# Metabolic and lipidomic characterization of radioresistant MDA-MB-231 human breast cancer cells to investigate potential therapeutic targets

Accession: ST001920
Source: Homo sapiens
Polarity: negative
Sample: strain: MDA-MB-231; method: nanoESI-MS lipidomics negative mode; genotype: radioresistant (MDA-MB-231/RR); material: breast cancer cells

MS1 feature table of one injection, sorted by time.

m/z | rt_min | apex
888.6 | 1.87 | 3.5e3
1070.2 | 1.87 | 3.4e3
1038.4 | 1.87 | 3.4e3
1066.0 | 1.87 | 3.3e3
656.4 | 1.87 | 3.3e3
775.6 | 1.87 | 4.0e3
1014.1 | 1.87 | 3.7e3
864.6 | 1.87 | 3.5e3
864.6 | 1.87 | 3.3e3
887.2 | 1.87 | 3.1e3
1089.1 | 1.87 | 3.1e3
746.6 | 1.87 | 3.1e3
611.0 | 1.87 | 7.4e3
836.5 | 1.87 | 3.7e3
1060.3 | 1.87 | 3.2e3
838.5 | 1.87 | 3.1e3
596.2 | 1.88 | 7.1e3
565.7 | 1.88 | 6.3e3
606.2 | 1.88 | 6.0e3
1056.4 | 1.88 | 3.3e3
748.6 | 1.88 | 6.2e3
758.3 | 1.88 | 5.5e3
809.6 | 1.88 | 5.1e3
1086.7 | 1.88 | 4.4e3
806.7 | 1.88 | 5.9e3
593.4 | 1.88 | 4.5e3
534.0 | 1.88 | 3.2e3
592.1 | 1.88 | 6.7e3
537.8 | 1.88 | 4.9e3
819.5 | 1.88 | 4.5e3
775.5 | 1.88 | 4.0e3
624.2 | 1.88 | 3.9e3
559.5 | 1.88 | 3.6e3
808.4 | 1.88 | 6.7e3
835.5 | 1.88 | 5.8e3
861.6 | 1.88 | 4.8e3
834.8 | 1.88 | 3.6e3
832.0 | 1.88 | 3.1e3
612.4 | 1.89 | 6.0e3
719.6 | 1.89 | 5.2e3
1065.7 | 1.89 | 4.4e3
556.3 | 1.89 | 3.9e3
716.6 | 1.89 | 3.5e3
883.6 | 1.89 | 3.4e3
777.4 | 1.89 | 3.2e3
616.3 | 1.89 | 7.0e3
590.2 | 1.89 | 5.8e3
750.5 | 1.89 | 4.7e3
766.8 | 1.89 | 3.5e3
560.9 | 1.89 | 7.2e3
568.1 | 1.89 | 7.1e3
561.2 | 1.89 | 6.5e3
557.1 | 1.89 | 5.0e3
591.1 | 1.89 | 4.4e3
1064.7 | 1.89 | 3.9e3
811.7 | 1.89 | 3.0e3
578.2 | 1.89 | 7.4e3
566.4 | 1.89 | 7.1e3
539.2 | 1.89 | 6.3e3
749.6 | 1.89 | 3.8e3
600.9 | 1.89 | 3.4e3
832.8 | 1.89 | 3.3e3
811.9 | 1.89 | 3.1e3
1042.7 | 1.89 | 3.1e3
1087.9 | 1.89 | 3.0e3
537.8 | 1.90 | 5.5e3
790.5 | 1.90 | 5.1e3
633.0 | 1.90 | 5.0e3
1065.7 | 1.90 | 4.7e3
1063.2 | 1.90 | 3.7e3
750.8 | 1.90 | 3.3e3
597.4 | 1.90 | 5.3e3
567.0 | 1.90 | 5.0e3
598.3 | 1.90 | 4.6e3
784.0 | 1.90 | 4.3e3
1070.6 | 1.90 | 3.1e3
538.1 | 1.90 | 4.6e3
578.6 | 1.90 | 4.5e3
589.7 | 1.90 | 4.0e3
588.8 | 1.90 | 4.0e3
569.1 | 1.90 | 3.7e3
844.5 | 1.90 | 3.6e3
758.8 | 1.90 | 3.2e3
744.6 | 1.90 | 3.1e3
560.9 | 1.90 | 6.9e3
632.1 | 1.90 | 5.5e3
552.4 | 1.90 | 4.2e3
631.1 | 1.90 | 3.9e3
640.1 | 1.90 | 3.7e3
1090.6 | 1.91 | 3.8e3
626.3 | 1.91 | 3.7e3
567.2 | 1.91 | 6.0e3
617.2 | 1.91 | 4.6e3
592.6 | 1.91 | 4.3e3
774.5 | 1.91 | 4.3e3
1063.0 | 1.91 | 3.6e3
605.1 | 1.91 | 3.2e3
887.5 | 1.91 | 6.7e3
886.3 | 1.91 | 5.1e3
776.5 | 1.91 | 4.6e3
567.6 | 1.91 | 3.6e3
601.1 | 1.91 | 3.3e3
1060.3 | 1.91 | 3.1e3
512.1 | 1.91 | 3.1e3
511.1 | 1.91 | 4.8e3
623.9 | 1.91 | 3.6e3
721.6 | 1.91 | 3.5e3
1040.8 | 1.91 | 3.4e3
1058.5 | 1.91 | 3.2e3
1037.5 | 1.91 | 3.1e3
790.4 | 1.91 | 5.8e3
641.6 | 1.91 | 3.0e3
836.6 | 1.92 | 3.7e3
818.3 | 1.92 | 6.6e3
744.6 | 1.92 | 3.4e3
557.3 | 1.92 | 3.3e3
886.7 | 1.92 | 6.6e3
580.5 | 1.92 | 4.0e3
618.0 | 1.92 | 3.9e3
627.2 | 1.92 | 3.1e3
1069.7 | 1.92 | 3.1e3
590.0 | 1.92 | 5.8e3
835.7 | 1.92 | 5.3e3
776.6 | 1.92 | 3.7e3
1044.5 | 1.92 | 3.1e3
1029.7 | 1.93 | 3.3e3
719.6 | 1.93 | 5.4e3
567.9 | 1.93 | 4.4e3
556.7 | 1.93 | 4.2e3
819.7 | 1.93 | 3.6e3
1060.2 | 1.93 | 3.2e3
633.5 | 1.93 | 3.1e3
718.6 | 1.93 | 7.1e3
1030.7 | 1.93 | 4.1e3
1014.7 | 1.93 | 3.9e3
809.8 | 1.93 | 3.2e3
579.0 | 1.93 | 3.1e3
887.6 | 1.94 | 6.3e3
784.2 | 1.94 | 4.7e3
638.1 | 1.94 | 3.8e3
606.8 | 1.94 | 5.9e3
792.5 | 1.94 | 3.3e3
833.8 | 1.94 | 3.2e3
637.0 | 1.94 | 3.1e3
819.4 | 1.94 | 5.2e3
1060.7 | 1.94 | 3.9e3
599.5 | 1.94 | 3.8e3
810.8 | 1.94 | 3.4e3
593.5 | 1.94 | 6.2e3
595.5 | 1.94 | 4.7e3
581.3 | 1.94 | 4.0e3
750.6 | 1.94 | 3.7e3
558.8 | 1.94 | 7.1e3
590.4 | 1.94 | 4.4e3
630.3 | 1.94 | 4.2e3
566.6 | 1.95 | 6.7e3
630.9 | 1.95 | 3.3e3
597.1 | 1.95 | 3.3e3
551.5 | 1.95 | 3.3e3
579.1 | 1.95 | 4.2e3
540.3 | 1.95 | 3.7e3
632.2 | 1.95 | 5.2e3
747.2 | 1.95 | 4.9e3
597.9 | 1.95 | 4.4e3
581.5 | 1.95 | 4.0e3
614.2 | 1.96 | 5.2e3
745.5 | 1.96 | 3.0e3
612.4 | 1.96 | 6.4e3
592.4 | 1.96 | 5.0e3
762.5 | 1.97 | 3.4e3
598.5 | 1.97 | 3.9e3
1088.7 | 1.97 | 3.4e3
747.7 | 1.98 | 6.0e3
886.5 | 1.98 | 4.8e3
511.4 | 1.98 | 4.4e3
607.3 | 1.98 | 6.8e3
760.9 | 1.98 | 6.2e3
577.6 | 1.98 | 4.4e3
887.9 | 1.98 | 3.8e3
790.7 | 1.98 | 3.7e3
